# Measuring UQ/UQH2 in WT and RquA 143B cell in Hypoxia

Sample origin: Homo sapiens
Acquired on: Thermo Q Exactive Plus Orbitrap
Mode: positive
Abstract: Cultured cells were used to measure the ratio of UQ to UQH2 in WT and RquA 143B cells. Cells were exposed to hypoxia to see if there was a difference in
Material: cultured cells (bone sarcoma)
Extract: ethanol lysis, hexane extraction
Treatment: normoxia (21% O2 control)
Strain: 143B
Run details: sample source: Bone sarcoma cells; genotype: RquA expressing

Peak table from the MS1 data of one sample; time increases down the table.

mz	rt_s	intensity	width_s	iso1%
760.218	281	4.8e4	1	-
601.621	281	4.4e4	1	-
843.656	281	4.0e4	2	-
799.656	281	5.9e4	1	-
634.648	281	1.9e5	2	-
606.625	281	8.9e4	1	-
890.692	281	4.4e4	1	-
817.691	281	4.2e4	1	-
722.601	281	7.6e4	1	-
704.558	281	7.4e4	1	-
816.701	281	7.2e4	2	-
604.526	282	5.9e4	1	-
817.596	282	7.6e4	1	-
643.523	282	1.2e5	1	-
644.516	282	6.4e4	2	-
839.611	282	5.5e4	1	-
603.522	282	1.3e5	2	-
695.572	282	7.1e4	2	31
865.655	282	6.2e4	1	-
722.497	282	4.4e4	3	-
814.580	282	1.3e5	5	-
778.568	282	8.6e4	12	60
828.691	282	5.6e4	1	-
805.579	282	4.0e4	1	-
703.575	283	1.8e5	3	-
638.566	283	1.4e5	2	49
704.567	283	1.3e5	2	-
605.537	283	1.0e5	1	-
857.575	283	9.0e4	4	66
840.576	283	7.2e4	2	-
608.579	283	6.6e4	2	-
845.677	283	6.5e4	12	-
865.675	283	6.2e4	7	-
843.652	283	5.5e4	3	-
655.556	283	5.2e4	1	-
891.705	283	4.8e4	3	-
853.677	283	4.7e4	4	-
729.536	283	4.5e4	3	-
633.484	283	4.2e4	1	-
623.989	283	4.1e4	2	-
723.512	283	4.0e4	1	-
781.558	283	2.0e5	4	-
815.699	283	1.9e5	2	-
672.624	283	6.8e4	5	-
702.535	283	5.4e4	3	-
685.562	283	4.9e4	2	-
860.600	283	2.0e5	4	-
634.631	283	1.9e5	2	-
823.635	283	1.8e5	4	-
862.627	283	1.5e5	4	-
861.623	283	1.5e5	2	-
825.661	283	1.5e5	3	-
838.634	283	1.5e5	2	-
799.647	283	1.4e5	2	-
826.712	283	1.4e5	3	56
705.598	283	1.2e5	2	-
842.662	283	1.1e5	1	-
730.561	283	1.1e5	1	33
866.667	283	9.3e4	4	53
817.611	283	9.1e4	4	-
652.659	283	9.0e4	4	-
846.641	283	8.5e4	3	74
804.562	283	8.1e4	3	-
839.621	283	7.5e4	2	-
830.553	283	7.2e4	5	-
654.621	283	6.0e4	2	-
751.535	283	5.5e4	1	-
870.677	283	4.3e4	3	-
666.639	283	9.2e4	2	60
890.690	283	6.7e4	13	69
635.621	283	6.6e4	1	-
871.686	283	4.6e4	2	-
752.546	283	9.1e4	7	-
644.601	283	5.5e4	1	-
888.656	283	4.9e4	4	-
878.693	283	4.0e4	3	61
894.696	283	3.9e4	5	-
815.574	283	6.0e4	4	-
864.671	283	1.5e5	15	-
842.649	283	8.8e4	1	-
605.548	283	8.3e4	2	-
729.524	283	4.5e4	1	-
723.498	283	4.1e4	1	-
816.571	283	1.6e5	2	-
684.568	283	8.0e4	2	-
658.520	284	8.5e4	1	-
840.579	284	5.4e4	1	-
635.444	284	5.4e4	2	51
686.556	284	5.0e4	2	-
616.553	284	1.9e5	2	-
712.526	284	4.6e4	4	-
678.500	284	3.9e4	1	-
750.508	284	6.7e4	2	-
644.581	284	5.1e4	1	-
704.532	284	7.4e4	4	-
616.640	285	1.0e5	2	31
871.693	285	4.8e4	8	-
609.593	285	4.1e4	5	-
640.642	285	9.7e4	11	46
699.545	285	6.2e4	2	72
607.389	285	6.8e4	6	-
652.641	285	5.1e4	2	-
627.488	286	6.0e4	2	54
882.715	286	4.3e4	2	-
817.626	286	5.1e4	1	-
731.498	286	4.4e4	3	-
679.591	286	5.6e4	2	-
618.626	286	4.1e4	3	-
658.662	287	6.3e4	4	43
750.511	288	7.4e4	4	-
629.618	288	1.4e5	4	-
660.635	288	1.2e5	1	-
817.629	288	5.1e4	1	-
814.596	288	7.4e4	1	-
618.615	288	1.1e5	7	-
642.632	289	1.0e5	2	42
750.531	289	6.0e4	2	-
644.616	289	4.1e4	1	-
840.736	289	1.8e5	6	63
998.288	289	6.1e4	2	-
660.623	289	1.5e5	2	50
822.734	289	4.6e4	3	75
999.291	289	3.9e4	2	-
639.659	291	4.9e4	12	-
611.612	291	1.1e5	8	-
607.554	291	5.5e4	2	-
602.593	291	9.5e4	6	-
642.646	291	6.7e4	1	45
623.625	291	3.9e4	1	-
606.551	292	5.9e4	2	-
843.627	292	4.3e4	1	-
878.693	292	4.3e4	8	60
729.530	292	4.1e4	2	-
645.543	292	1.2e5	2	-
840.592	292	5.3e4	3	50
705.595	292	8.2e4	3	-
858.589	292	6.1e4	3	-
777.656	292	4.1e4	3	-
856.580	292	1.7e5	4	-
817.584	292	1.0e5	2	-
605.532	292	1.6e5	2	41
823.626	292	1.3e5	4	-
704.562	292	1.0e5	3	-
842.593	292	7.7e4	2	-
865.671	292	5.8e4	3	-
729.536	292	4.8e4	1	-
750.637	292	4.8e4	3	-
843.634	292	4.6e4	6	-
831.553	292	4.3e4	3	-
678.502	292	4.1e4	17	-
814.588	293	1.6e5	2	-
861.629	293	1.0e5	6	-
730.547	293	9.0e4	37	-
846.642	293	7.2e4	2	62
755.544	293	1.4e5	6	-
728.521	293	9.9e4	5	-
841.745	293	8.2e4	1	-
681.416	293	6.0e4	2	-
840.572	293	5.6e4	2	-
642.667	293	5.4e4	2	-
844.607	293	5.1e4	3	-
891.704	293	4.3e4	10	-
857.576	293	9.6e4	4	-
739.545	293	6.2e4	3	-
815.580	293	6.0e4	3	-
709.386	293	5.9e4	4	48
826.691	293	5.1e4	5	-
711.393	293	4.4e4	3	-
610.611	293	1.9e5	1	-
686.583	294	1.3e5	3	-
696.626	294	7.4e4	4	-
617.624	294	4.5e4	5	-
687.589	294	6.0e4	3	47
681.500	294	4.0e4	1	-
648.855	295	4.6e4	5	51
616.625	295	1.4e5	2	-
642.649	295	5.8e4	3	-
611.606	295	1.1e5	2	-
704.546	295	7.6e4	5	-
705.579	295	6.1e4	2	-
750.546	295	6.0e4	5	-
630.402	295	5.1e4	4	-
727.581	295	7.4e4	2	-
693.679	295	4.1e4	2	-
697.633	295	4.0e4	5	-
636.630	296	1.4e5	6	-
658.651	296	8.3e4	10	-
608.578	296	5.4e4	3	-
637.632	296	7.0e4	6	-
846.654	297	4.0e4	3	-
817.618	297	5.4e4	1	-
646.612	297	5.4e4	3	-
705.580	298	4.5e4	4	-
668.655	298	3.9e4	6	-
817.617	299	4.8e4	1	-
611.611	299	1.1e5	3	-
891.703	299	5.7e4	13	-
616.634	300	1.9e5	10	-
862.632	300	7.4e4	5	-
645.608	300	7.0e4	1	-
871.692	300	5.0e4	26	-
698.562	300	8.5e4	2	48
602.596	300	1.1e5	7	-
910.729	300	9.4e4	3	-
660.667	300	6.4e4	12	52
911.733	301	7.2e4	3	-
865.682	301	6.2e4	13	-
845.680	301	5.1e4	33	-
887.677	301	4.5e4	13	-
815.656	301	4.1e4	2	-
608.581	301	4.1e4	2	-
681.483	302	5.5e4	17	-
611.599	302	1.2e5	32	-
642.658	302	8.8e4	65	52
862.631	302	8.6e4	6	-
843.654	302	4.0e4	7	-
669.537	302	4.5e4	3	-
646.637	303	8.0e4	7	-
817.626	303	5.7e4	3	-
617.643	303	4.1e4	3	-
684.628	304	9.8e4	5	48
609.583	304	9.5e4	3	-
817.613	304	5.8e4	4	-
816.577	304	1.0e5	5	-
704.549	304	6.4e4	8	-
852.688	304	1.4e5	3	65
814.619	304	9.8e4	7	-
751.556	304	5.1e4	5	-
728.522	304	6.4e4	14	-
625.632	305	1.2e5	5	-
874.664	305	5.0e4	3	81
846.655	305	5.4e4	3	-
705.595	305	4.1e4	8	-
846.671	306	4.5e4	1	-
660.655	306	4.2e4	2	-
602.602	306	8.3e4	3	-
602.609	307	9.5e4	4	-
659.627	307	6.5e4	1	-
620.631	308	1.3e5	5	-
621.636	308	4.0e4	5	-
847.662	308	3.9e4	4	-
666.689	309	8.4e4	5	-
617.576	310	6.2e4	1	-
638.649	310	1.9e5	8	44
667.692	310	4.2e4	5	-
664.657	310	4.2e4	5	50
781.569	310	6.5e4	1	-
698.642	310	1.4e5	5	54
640.642	311	1.0e5	23	48
781.621	311	8.0e4	1	-
602.613	311	7.7e4	1	32
728.547	311	6.3e4	2	-
727.570	312	7.6e4	4	-
617.591	312	5.1e4	3	-
660.661	312	1.6e5	6	-
661.670	313	7.0e4	5	-
799.661	313	5.1e4	2	-
606.633	313	4.6e4	1	-
726.599	313	6.5e4	3	-
606.618	313	4.7e4	4	-
705.581	313	4.1e4	2	-
861.640	313	9.4e4	27	-
753.559	313	4.8e4	10	-
816.578	313	1.1e5	4	-
815.624	313	4.3e4	1	-
843.691	313	4.2e4	1	-
722.491	314	1.1e5	2	-
688.603	314	5.9e4	3	-
817.616	314	5.6e4	4	-
866.680	314	7.7e4	7	-
848.667	314	4.4e4	11	-
722.511	315	1.0e5	19	-
628.377	315	4.8e4	4	43
846.645	315	4.2e4	1	-
704.548	315	6.7e4	6	-
722.491	316	1.1e5	1	-
861.646	316	8.0e4	3	-
814.623	317	1.1e5	2	-
817.616	317	5.1e4	2	-
606.633	318	4.6e4	1	-
816.579	318	9.9e4	5	-
606.617	319	4.5e4	1	-
616.628	319	1.2e5	9	33
704.559	319	7.8e4	6	-
843.664	319	4.3e4	4	-
814.632	320	1.2e5	6	-
704.565	320	7.4e4	2	-
890.685	320	4.6e4	17	-
817.622	320	5.4e4	1	-
817.610	320	5.6e4	5	-
878.701	321	9.6e4	3	-
879.706	321	6.3e4	3	54
730.558	321	6.4e4	3	-
842.670	322	4.3e4	3	-
705.595	322	5.0e4	5	-
606.619	323	4.8e4	31	-
872.739	323	4.2e4	4	-
865.720	323	1.1e5	5	-
871.725	324	7.5e4	5	-
647.654	324	1.1e5	6	-
817.622	324	5.8e4	2	-
653.664	324	1.4e5	7	-
622.657	325	6.6e4	3	-
616.638	325	1.5e5	24	-
730.548	325	6.7e4	1	-
887.695	325	5.9e4	6	-
654.667	325	4.9e4	6	-
816.581	325	9.7e4	2	-
705.596	325	4.1e4	2	-
897.735	325	4.3e4	8	64
600.456	326	6.4e4	4	-
817.591	326	4.7e4	2	-
816.598	326	9.9e4	2	-
730.555	326	6.6e4	3	-
817.616	327	5.3e4	3	-
816.578	328	9.7e4	2	-
730.546	328	6.3e4	2	-
816.597	329	9.3e4	1	53
816.580	330	1.1e5	5	-
814.619	330	1.0e5	1	-
817.614	331	6.4e4	2	-
730.556	331	6.4e4	5	-
846.644	331	4.2e4	3	-
816.598	331	9.0e4	1	-
842.666	331	4.9e4	3	-
817.590	332	6.0e4	3	-
814.631	333	1.3e5	10	-
617.642	333	4.9e4	15	-
890.683	333	4.1e4	6	-
608.572	333	4.5e4	39	-
678.501	333	4.3e4	42	-
886.636	333	4.0e4	2	-
804.565	334	4.2e4	2	-
730.547	334	7.5e4	3	-
865.670	334	5.5e4	7	-
846.656	334	4.1e4	5	-
752.537	335	4.8e4	2	62
662.679	335	1.1e5	9	-
853.702	335	4.4e4	5	-
870.677	335	6.8e4	5	-
700.661	335	6.4e4	6	49
663.686	335	4.5e4	8	-
705.597	336	5.3e4	12	-
849.031	336	4.1e4	4	69
871.698	336	7.3e4	13	37
656.503	336	4.9e4	3	61
816.581	336	9.6e4	1	-
848.352	336	4.3e4	3	64
865.684	336	4.2e4	2	-
886.645	336	7.0e4	4	-
817.620	336	5.6e4	2	-
730.550	337	6.4e4	1	-
680.686	337	5.7e4	7	-
617.641	337	5.2e4	24	-
847.687	337	4.5e4	7	-
888.669	337	4.3e4	5	-
790.580	337	1.9e5	1	-
865.671	337	4.2e4	2	-
602.607	338	7.7e4	8	-
603.524	338	4.9e4	22	-
843.663	338	4.3e4	10	-
730.561	338	6.3e4	2	50
790.564	339	1.7e5	2	-
890.687	340	4.4e4	4	-
730.562	340	6.8e4	3	-
603.524	340	4.7e4	36	-
871.573	342	1.4e5	3	-
730.553	342	6.8e4	4	-
892.539	342	5.1e4	3	-
872.567	342	6.2e4	3	-
790.577	343	1.9e5	6	-
842.671	343	5.0e4	8	-
815.675	343	4.0e4	9	-
763.214	343	3.9e4	5	-
839.637	344	4.8e4	82	-
891.702	345	5.2e4	35	-
814.632	346	1.5e5	18	-
605.550	346	7.3e4	38	-
840.567	346	5.3e4	5	53
752.542	346	5.3e4	3	-
842.673	346	4.8e4	3	-
892.699	346	4.0e4	2	-
730.560	346	6.5e4	14	-
817.615	346	6.0e4	1	-
890.687	346	4.7e4	11	-
752.548	346	6.1e4	31	-
843.664	347	4.0e4	11	-
704.564	348	7.6e4	20	-
705.596	348	6.5e4	27	-
861.632	348	1.0e5	55	83
845.684	348	4.9e4	37	-
846.653	348	4.6e4	12	-
646.649	348	4.5e4	4	-
892.685	348	4.2e4	3	-
602.603	349	4.9e4	1	-
842.646	350	4.4e4	1	-
606.551	351	4.1e4	31	-
765.524	352	1.4e5	54	-
864.673	352	1.3e5	36	-
880.719	352	9.9e4	5	66
